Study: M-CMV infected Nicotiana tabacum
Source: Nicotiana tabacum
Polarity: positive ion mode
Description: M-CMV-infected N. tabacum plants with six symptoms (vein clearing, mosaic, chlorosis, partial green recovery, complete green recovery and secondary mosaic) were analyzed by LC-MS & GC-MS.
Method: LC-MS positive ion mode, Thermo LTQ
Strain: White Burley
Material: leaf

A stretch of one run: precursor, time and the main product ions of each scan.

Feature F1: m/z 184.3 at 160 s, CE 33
108.9  97
109.9  999
156.8  31
166.1  43
167.1  398

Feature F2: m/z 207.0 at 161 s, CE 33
121.9  31
142.9  34
145.9  31
150.1  52
151.1  51
161.1  69
167.0  41
170.1  32
171.0  128
172.1  71
174.0  345
174.9  90
176.1  58
188.3  556
189.1  999
189.9  103
191.8  76
192.8  51
194.0  35

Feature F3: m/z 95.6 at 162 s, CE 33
94.9  999
95.9  920

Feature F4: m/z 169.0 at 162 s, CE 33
141.2  39
150.2  290
151.1  999

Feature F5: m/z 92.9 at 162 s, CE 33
60.9  13
73.8  20
93.0  999

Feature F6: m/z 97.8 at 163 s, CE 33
68.9  14
70.0  7
97.9  999

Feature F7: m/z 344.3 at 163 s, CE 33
327.3  999

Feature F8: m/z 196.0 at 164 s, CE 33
163.1  91
164.0  999
177.1  41
178.0  39
178.9  38
181.9  49

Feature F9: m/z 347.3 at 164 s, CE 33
311.3  112
312.3  34
328.2  97
329.3  999
330.3  286

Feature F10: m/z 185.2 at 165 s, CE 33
109.1  74
110.0  999
138.9  59
149.0  40
152.0  36
153.0  78
156.0  34
157.1  83
166.1  159
167.0  737
168.0  139

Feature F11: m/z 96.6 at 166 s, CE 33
69.0  8
96.9  999

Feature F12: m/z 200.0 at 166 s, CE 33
154.0  999
182.9  117

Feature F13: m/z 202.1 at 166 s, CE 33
154.0  50
155.0  274
156.0  999
184.0  33
185.1  104

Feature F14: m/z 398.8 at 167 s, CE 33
154.0  139
200.0  999

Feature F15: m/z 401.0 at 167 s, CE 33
153.9  116
155.0  53
156.1  54
200.1  999
201.0  525
202.0  391

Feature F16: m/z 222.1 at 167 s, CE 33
88.0  50
119.1  41
122.9  63
148.2  58
149.1  110
159.1  68
161.1  111
163.1  49
170.1  50
175.1  53
177.1  238
178.3  206
179.1  65
185.1  42
190.0  125
195.2  80
203.3  238
204.3  999
205.2  275
207.0  67
208.9  46
213.0  125

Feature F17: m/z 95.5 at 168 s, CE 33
94.9  999
95.8  655

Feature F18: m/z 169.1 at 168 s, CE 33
140.9  77
150.0  274
151.1  999
152.1  607

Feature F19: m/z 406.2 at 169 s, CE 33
173.1  78
175.1  999
227.1  58
244.2  35
259.1  96
353.2  168
374.3  840
375.4  136
388.2  51

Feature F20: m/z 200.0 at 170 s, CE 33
154.0  999
182.9  102

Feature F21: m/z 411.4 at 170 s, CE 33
203.0  54
231.0  51
249.1  56
353.4  999
354.4  135

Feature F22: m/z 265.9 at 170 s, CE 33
87.1  46
144.8  81
163.0  256
180.9  96
204.0  59
221.1  58
223.1  30
230.9  999
234.1  31
235.2  46
237.3  35
247.1  83
248.1  100
249.0  103
251.1  41

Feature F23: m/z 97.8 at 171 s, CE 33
54.9  14
69.0  19
69.9  12
97.9  999

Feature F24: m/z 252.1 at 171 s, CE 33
234.9  999

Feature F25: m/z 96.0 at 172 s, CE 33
67.1  4
68.0  3
77.0  2
78.9  1
95.8  999

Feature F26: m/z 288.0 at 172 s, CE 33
160.8  91
180.2  75
217.0  99
235.1  177
252.4  186
253.0  771
269.5  40
270.8  999

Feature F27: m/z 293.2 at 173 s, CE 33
127.1  105
144.0  534
182.9  129
207.1  120
214.8  119
223.8  96
230.9  292
238.4  144
245.7  113
247.1  214
248.3  255
249.1  541
250.9  245
256.8  237
258.3  132
260.2  167
261.2  179
274.1  712
275.1  999
276.1  135
278.8  98
282.9  126

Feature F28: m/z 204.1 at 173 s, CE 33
186.3  85
187.0  999

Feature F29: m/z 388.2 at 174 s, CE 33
327.3  137
371.3  999

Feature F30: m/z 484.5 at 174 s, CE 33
145.0  57
162.9  110
177.1  149
219.2  45
220.1  834
221.2  106
234.2  999
235.1  107
248.3  99
290.3  83
291.2  97
304.3  46
305.3  137
308.3  600
309.3  80
322.2  908
323.3  152
334.3  90
412.7  40
466.5  254
467.5  379
468.5  113

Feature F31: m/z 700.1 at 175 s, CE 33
205.2  51
235.1  999
271.2  68
291.2  113
323.3  186
341.2  791
358.8  128
519.3  31
520.0  44
520.7  77

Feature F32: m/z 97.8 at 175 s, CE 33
69.0  15
70.0  7
98.0  999

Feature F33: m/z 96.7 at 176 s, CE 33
55.1  2
96.8  999

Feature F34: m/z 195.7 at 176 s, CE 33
163.1  134
163.9  999
177.0  58
178.0  51
181.8  37

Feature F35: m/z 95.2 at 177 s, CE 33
93.9  999
95.0  973

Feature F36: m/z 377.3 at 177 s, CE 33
243.0  999
244.1  161
359.3  162

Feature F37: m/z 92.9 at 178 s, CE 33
61.0  20
73.9  28
74.9  23
92.9  999

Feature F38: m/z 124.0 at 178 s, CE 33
67.8  35
96.0  28
105.9  80
107.0  222
124.0  999

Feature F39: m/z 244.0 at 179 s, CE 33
197.9  999
198.9  51
227.0  109

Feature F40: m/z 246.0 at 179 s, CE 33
198.9  88
199.9  999
201.0  57
229.0  118

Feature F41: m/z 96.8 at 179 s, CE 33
95.8  794
96.9  999

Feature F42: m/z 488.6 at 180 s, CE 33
198.0  174
200.2  46
244.1  999
245.1  194
246.1  239

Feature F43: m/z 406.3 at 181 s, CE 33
259.1  571
260.1  43
277.2  35
374.3  999
375.3  172
388.2  104

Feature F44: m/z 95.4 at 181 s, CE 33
67.0  12
95.8  999

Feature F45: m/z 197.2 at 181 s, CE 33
150.2  41
151.0  67
177.9  591
179.0  999
180.0  65

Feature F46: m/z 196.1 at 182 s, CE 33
150.0  67
163.8  53
177.1  44
177.9  999
179.0  140

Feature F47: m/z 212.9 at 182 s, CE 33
91.0  57
94.9  37
120.0  47
128.0  97
135.1  39
139.2  44
153.9  127
155.1  41
166.3  91
167.2  84
169.0  50
171.1  44
177.1  155
179.9  165
180.9  565
184.1  37
185.2  65
194.3  366
195.1  999
196.1  128
197.1  57
198.6  47

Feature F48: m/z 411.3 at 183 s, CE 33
175.1  111
185.0  95
201.2  321
203.0  810
204.1  53
231.2  151
249.2  656
250.4  50
257.3  40
291.1  60
321.2  46
322.4  47
327.3  632
328.3  67
351.4  174
355.3  999
356.4  180
366.2  80
367.2  91
368.3  44
393.2  942
394.4  193

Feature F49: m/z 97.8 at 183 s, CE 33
55.0  8
68.7  15
70.0  11
94.9  9
97.8  999

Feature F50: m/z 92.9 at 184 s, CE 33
60.9  11
93.0  999

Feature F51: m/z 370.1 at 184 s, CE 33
159.0  42
177.0  161
327.5  67
335.1  999
352.8  517

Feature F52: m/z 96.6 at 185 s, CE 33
95.9  767
96.9  999

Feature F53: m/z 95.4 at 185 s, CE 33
94.0  288
94.8  999
95.9  920

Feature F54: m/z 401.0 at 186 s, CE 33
174.0  254
190.1  463
239.2  45
250.0  46
251.1  77
295.1  42
312.2  35
343.3  37
351.3  225
352.0  999
365.4  106
382.6  41
383.4  256
384.3  55

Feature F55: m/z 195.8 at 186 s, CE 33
163.8  999
177.1  44
178.1  39
181.7  41

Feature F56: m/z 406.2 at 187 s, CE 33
374.3  999
375.3  169

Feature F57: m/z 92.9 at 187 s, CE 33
61.0  6
73.0  4
73.8  11
92.9  999

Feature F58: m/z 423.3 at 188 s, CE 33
261.1  999
262.1  106

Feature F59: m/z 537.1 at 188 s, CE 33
301.3  42
327.5  47
343.1  408
357.3  138
375.3  528
505.3  45
518.5  56
519.1  999

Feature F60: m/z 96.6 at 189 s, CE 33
69.0  6
96.9  999

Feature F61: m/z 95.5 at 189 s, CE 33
95.0  999
95.9  794

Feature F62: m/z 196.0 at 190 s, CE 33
163.9  999
177.0  36
178.0  44
179.0  31
181.9  40

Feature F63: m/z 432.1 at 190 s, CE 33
157.0  53
199.0  400
201.0  48
216.6  108
217.2  999
219.2  53
235.2  400
269.2  46
270.6  42
370.9  36
378.6  70
379.4  41
387.5  31
395.4  84
396.6  70
397.3  56
413.3  417
414.3  438
415.5  165
423.0  40
